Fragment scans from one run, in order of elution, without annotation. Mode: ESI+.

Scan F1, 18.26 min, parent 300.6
mass/charge	norm. int.
243.3	46
254.3	53
255.3	91
266.2	54
281.0	91
281.3	100
283.8	45
284.4	63
288.6	51
290.1	49

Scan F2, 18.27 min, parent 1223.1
mass/charge	norm. int.
716.1	3
878.1	13
878.3	2
1040.1	32
1040.3	4
1223.0	100
1223.2	29

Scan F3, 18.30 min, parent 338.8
mass/charge	norm. int.
191.3	11
193.3	10
282.3	9
303.4	100
304.3	19
317.1	10
320.3	12
321.3	94
321.7	18
322.3	32

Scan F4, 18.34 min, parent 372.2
mass/charge	norm. int.
310.4	64
311.3	46
312.3	85
313.4	23
336.1	48
353.2	53
354.0	41
354.4	21
355.2	100
362.3	39

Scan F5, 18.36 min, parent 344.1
mass/charge	norm. int.
282.4	100
282.7	18
283.4	15
284.4	91
299.2	17
320.7	17
321.9	17
323.8	33
326.3	17
327.3	27

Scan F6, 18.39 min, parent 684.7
mass/charge	norm. int.
485.2	7
641.4	100
641.6	9
642.4	35
648.1	6
666.3	10
667.2	7
668.3	12
674.6	10
676.2	6

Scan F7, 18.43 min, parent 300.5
mass/charge	norm. int.
185.1	37
219.5	35
248.1	37
253.2	36
268.3	50
271.0	48
275.5	38
277.1	44
281.1	73
285.1	100

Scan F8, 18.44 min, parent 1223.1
mass/charge	norm. int.
716.0	2
878.1	13
1040.1	32
1040.3	3
1223.0	100
1223.3	10

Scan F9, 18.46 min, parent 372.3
mass/charge	norm. int.
310.4	78
311.3	35
312.4	100
313.3	20
336.1	38
337.1	29
353.1	30
354.2	44
355.2	73
356.1	34

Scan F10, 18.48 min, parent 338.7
mass/charge	norm. int.
149.5	7
283.4	5
303.4	86
303.7	11
304.3	22
319.1	9
320.2	5
321.4	100
321.6	6
322.4	19

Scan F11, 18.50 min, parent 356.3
mass/charge	norm. int.
283.2	77
311.2	80
313.3	90
322.0	86
329.2	68
331.2	77
338.4	89
344.3	80
346.4	70
348.3	100

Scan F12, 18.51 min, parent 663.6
mass/charge	norm. int.
314.3	18
495.3	36
501.3	16
551.4	58
607.4	53
608.4	17
626.4	61
627.4	39
644.4	100
645.4	51

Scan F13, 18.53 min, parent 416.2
mass/charge	norm. int.
312.4	46
352.4	32
353.4	13
354.4	100
354.7	15
355.5	26
356.4	38
396.4	25
397.4	23
398.3	15

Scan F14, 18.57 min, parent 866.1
mass/charge	norm. int.
437.3	46
757.1	45
789.5	70
811.6	81
829.4	100
838.5	87
845.7	52
848.0	45
849.5	64
858.3	60

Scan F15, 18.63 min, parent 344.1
mass/charge	norm. int.
240.3	12
282.4	76
283.4	16
284.4	100
285.3	17
299.2	29
321.9	28
325.3	18
326.3	24
327.3	18

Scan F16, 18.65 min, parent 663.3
mass/charge	norm. int.
314.3	19
495.2	16
551.3	50
607.5	43
626.4	46
627.4	22
643.3	15
644.3	100
644.6	22
645.3	31

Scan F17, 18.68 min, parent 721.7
mass/charge	norm. int.
635.4	100
636.4	45
684.6	36
685.8	39
702.3	62
703.2	37
703.7	39
704.3	50
705.3	90
707.6	43

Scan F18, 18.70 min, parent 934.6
mass/charge	norm. int.
804.4	47
848.0	44
878.5	70
883.1	59
896.3	61
897.5	100
914.1	58
914.8	66
915.4	47
919.5	67

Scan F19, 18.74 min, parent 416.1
mass/charge	norm. int.
284.3	17
312.4	62
352.4	29
354.4	100
354.7	17
355.4	21
356.4	42
396.3	17
397.2	11
398.3	16

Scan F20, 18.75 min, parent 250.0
mass/charge	norm. int.
115.7	23
209.1	25
230.9	45
233.2	54
237.4	25
239.8	100
240.8	57
241.0	18
241.8	81
242.4	32

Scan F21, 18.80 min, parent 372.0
mass/charge	norm. int.
310.4	73
310.6	14
311.4	25
312.3	100
334.0	26
337.2	22
352.1	19
353.1	22
354.3	17
355.3	36

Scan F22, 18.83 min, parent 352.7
mass/charge	norm. int.
307.1	3
329.4	100
329.6	7
330.3	24
330.6	4
331.4	6
333.2	7
334.2	4
335.2	6

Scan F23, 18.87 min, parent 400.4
mass/charge	norm. int.
338.5	50
339.7	15
340.4	100
341.4	30
356.2	15
381.3	26
382.2	28
383.3	32
384.3	22
390.7	16

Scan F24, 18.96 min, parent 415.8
mass/charge	norm. int.
312.4	54
352.4	28
354.4	100
355.4	26
356.4	49
370.4	15
371.2	16
396.3	22
397.3	14
399.3	14

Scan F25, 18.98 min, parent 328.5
mass/charge	norm. int.
281.2	43
283.4	72
284.2	64
305.0	41
309.2	96
310.1	82
311.2	100
312.6	75
320.2	62
321.2	62

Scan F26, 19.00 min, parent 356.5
mass/charge	norm. int.
255.1	33
285.1	37
310.2	63
313.2	50
337.2	100
338.0	45
339.3	71
340.9	41
345.8	40
348.9	35

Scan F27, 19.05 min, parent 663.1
mass/charge	norm. int.
495.3	31
496.3	28
551.4	87
552.5	37
607.5	90
626.4	56
627.4	22
631.3	22
644.4	100
645.4	35

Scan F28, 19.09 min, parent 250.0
mass/charge	norm. int.
115.5	35
141.3	17
206.3	14
227.0	26
232.3	17
233.4	33
239.8	100
241.9	88
242.2	18
242.4	15

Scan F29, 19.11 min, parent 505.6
mass/charge	norm. int.
447.2	64
461.2	73
462.2	72
476.1	67
486.4	78
487.1	100
488.8	83
489.3	74
490.1	80
491.0	60

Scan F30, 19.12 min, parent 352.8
mass/charge	norm. int.
315.2	4
329.4	100
329.7	12
330.3	15
330.5	4
331.4	10
333.3	7
334.2	3
335.2	8
336.1	4

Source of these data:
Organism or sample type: Actinobacteria
Mass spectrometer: amaZon ETD
Preparation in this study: 1 L cultures in IPS-2 medium extracted with EtOAc or BuOH; 100 ug analysed by LC-MS/MS on amaZon ETD ion trap.
Run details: strain: CNT335; medium: IPS-2; method: amaZon ETD ion trap; extract: butanol
Project: actinomycete CNQ796, CNQ027, CNP993, CNP994, CNT335, CNX449, CNX657 extracts
Tags: actinobacteria
